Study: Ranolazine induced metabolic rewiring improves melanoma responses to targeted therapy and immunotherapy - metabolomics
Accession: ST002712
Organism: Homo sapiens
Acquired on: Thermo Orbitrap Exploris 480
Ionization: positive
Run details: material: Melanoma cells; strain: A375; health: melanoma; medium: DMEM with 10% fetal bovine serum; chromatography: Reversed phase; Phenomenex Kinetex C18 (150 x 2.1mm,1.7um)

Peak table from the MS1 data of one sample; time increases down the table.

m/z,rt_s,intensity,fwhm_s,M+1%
227.410,179,7.7e4,4,-
457.350,179,1.1e5,4,31
87.092,180,7.5e5,2,-
128.118,180,6.1e5,2,7
155.129,180,1.6e5,11,-
140.118,180,1.2e5,2,-
169.145,180,1.1e5,12,-
125.107,180,8.2e4,5,-
154.134,180,8.1e4,2,-
76.039,180,7.4e4,2,-
196.156,180,7.1e4,2,-
408.368,180,2.0e5,4,-
501.376,180,4.6e4,4,-
391.342,180,4.6e4,4,-
369.298,180,2.2e5,4,25
364.342,180,1.5e5,5,-
414.327,180,8.7e4,4,-
523.884,180,7.3e4,2,-
177.077,180,5.2e4,2,-
758.559,180,4.7e4,5,-
188.093,180,4.2e4,3,-
455.334,180,4.2e4,3,-
776.521,180,4.0e4,9,-
796.076,180,4.0e4,2,-
413.324,181,3.3e5,4,-
151.098,181,1.5e5,2,-
360.363,181,5.3e4,20,-
138.066,181,7.5e4,2,-
152.082,181,6.4e4,9,-
409.372,181,4.5e4,4,-
376.319,183,5.1e4,2,-
408.308,183,2.0e5,2,22
540.447,183,4.9e4,2,-
209.154,183,4.6e4,2,-
226.180,183,1.6e5,2,-
110.522,184,8.8e4,2,-
441.189,184,3.9e4,4,-
496.421,184,6.1e4,2,28
138.103,184,2.1e5,4,-
407.756,184,4.2e4,4,81
87.092,184,6.7e5,2,4
110.071,184,4.0e5,2,-
122.071,184,2.8e5,4,-
95.061,184,2.7e5,2,-
101.071,184,2.7e5,2,-
74.060,184,2.1e5,2,-
247.167,184,1.8e5,25,-
96.068,184,1.7e5,4,-
136.087,184,1.5e5,2,-
101.035,184,1.3e5,2,-
158.096,184,1.2e5,24,-
110.522,184,1.2e5,3,-
96.056,184,1.1e5,4,-
217.105,184,1.1e5,18,-
86.079,184,1.0e5,2,-
115.087,184,9.4e4,2,-
135.079,184,9.1e4,2,-
129.066,184,8.8e4,2,-
84.064,184,8.6e4,2,-
115.050,184,7.6e4,1,-
76.039,184,7.0e4,4,-
103.087,184,4.6e4,2,-
229.141,184,4.5e4,20,-
586.374,184,4.3e4,2,-
142.097,184,4.0e4,2,-
140.082,185,8.7e5,4,7
97.076,185,4.8e5,2,-
88.076,185,1.8e5,24,-
161.082,185,1.7e5,7,-
125.090,185,1.7e5,2,-
171.149,185,1.6e5,25,-
100.112,185,1.6e5,24,-
100.039,185,1.1e5,4,-
175.098,185,9.4e4,4,-
186.981,185,6.4e4,14,-
88.112,185,5.3e4,20,-
117.066,185,4.9e4,2,-
102.092,185,4.3e4,16,-
184.986,185,1.3e5,25,-
202.109,185,1.2e5,7,-
160.074,185,1.1e5,6,-
227.407,185,6.5e4,5,-
112.112,185,8.7e4,18,-
241.140,186,4.6e4,2,-
455.334,186,2.1e5,2,29
450.379,186,7.3e4,4,33
128.118,186,7.9e5,1,7
97.076,186,5.9e5,1,-
126.103,186,5.5e5,1,8
163.098,186,5.1e5,2,-
111.092,186,5.0e5,1,6
112.087,186,4.0e5,3,-
98.071,186,2.5e5,2,-
99.092,186,2.3e5,4,-
100.076,186,1.8e5,25,-
140.118,186,1.5e5,2,-
109.076,186,1.2e5,2,-
152.118,186,1.1e5,6,-
125.107,186,9.9e4,5,-
101.107,186,9.3e4,4,-
181.145,186,8.2e4,12,-
124.051,186,4.2e4,2,-
86.097,186,3.9e4,7,-
179.129,186,7.3e4,12,-
244.191,187,1.8e5,2,13
226.180,187,1.7e5,2,14
644.443,187,3.9e5,3,-
228.196,187,2.9e5,2,17
146.980,187,2.8e5,15,-
277.128,187,2.1e5,24,-
649.399,187,1.8e5,4,-
170.096,187,1.1e5,24,17
294.155,187,7.0e4,16,-
209.154,187,6.4e4,2,-
746.510,187,5.2e4,18,-
203.091,187,4.8e4,25,-
110.522,187,1.1e5,6,-
623.168,187,4.3e4,8,-
144.982,188,5.5e5,24,5
78.273,188,8.3e4,3,-
656.453,188,5.4e4,3,37
199.180,188,5.0e4,24,-
668.452,188,8.0e5,3,43
648.395,188,7.7e5,4,-
663.366,188,5.1e5,4,37
71.382,188,2.2e5,3,-
625.410,188,2.1e5,3,36
670.470,188,1.8e5,4,52
755.485,188,1.8e5,2,55
709.479,188,1.3e5,2,38
682.468,188,1.1e5,2,-
71.933,188,9.8e4,4,-
711.495,188,8.9e4,3,48
71.494,188,8.5e4,3,-
645.446,188,6.9e4,4,-
683.463,188,5.7e4,4,58
750.507,188,4.8e4,5,-
693.448,188,4.0e4,3,68
650.401,188,3.9e4,3,-
641.195,188,1.5e5,8,-
522.437,189,2.0e5,3,34
640.195,189,3.1e5,8,-
102.128,189,1.3e5,24,-
69.045,189,1.8e5,24,-
140.082,190,8.5e5,2,-
87.092,190,7.3e5,1,-
128.118,190,5.7e5,2,8
126.103,190,4.9e5,2,7
97.076,190,4.4e5,2,4
110.071,190,3.1e5,1,-
95.061,190,2.7e5,2,-
122.071,190,2.1e5,2,-
98.071,190,2.1e5,2,-
96.068,190,1.9e5,2,-
70.065,190,1.8e5,1,-
138.103,190,1.5e5,2,-
136.087,190,1.4e5,2,-
101.035,190,1.3e5,1,-
85.040,190,1.2e5,1,-
131.082,190,1.1e5,1,-
100.063,190,1.0e5,2,-
121.064,190,9.4e4,2,-
86.079,190,8.1e4,2,-
129.066,190,7.9e4,2,-
112.063,190,3.9e4,2,-
123.079,190,6.7e5,2,-
174.128,190,2.4e5,24,-
182.985,190,2.2e5,9,-
155.129,190,1.5e5,2,-
140.118,190,1.2e5,2,-
72.081,190,1.1e5,2,-
642.192,190,9.5e4,8,47
227.409,190,9.3e4,5,-
139.123,190,4.4e4,1,-
771.576,190,4.4e4,10,-
86.060,190,4.2e4,8,-
142.098,190,4.1e4,2,-
111.020,190,2.9e5,1,-
74.096,190,2.6e5,24,-
193.145,191,4.4e4,3,-
645.150,191,4.1e4,5,-
111.020,191,2.4e5,3,-
328.321,191,3.9e4,2,-
110.020,192,7.0e5,1,-
612.390,192,4.2e4,2,-
586.374,192,2.7e5,2,39
607.304,192,6.7e4,2,43
591.329,192,2.9e5,2,34
195.123,192,5.2e4,24,-
157.050,192,4.1e4,20,-
381.131,193,5.6e4,2,-
71.933,193,4.1e4,2,-
299.110,193,5.5e5,24,15
359.316,193,3.8e5,2,17
341.305,193,1.7e5,2,23
685.436,193,4.3e4,2,-
248.148,193,1.1e5,2,36
268.661,193,6.9e4,2,-
110.020,194,5.7e5,2,-
76.039,194,8.3e4,1,-
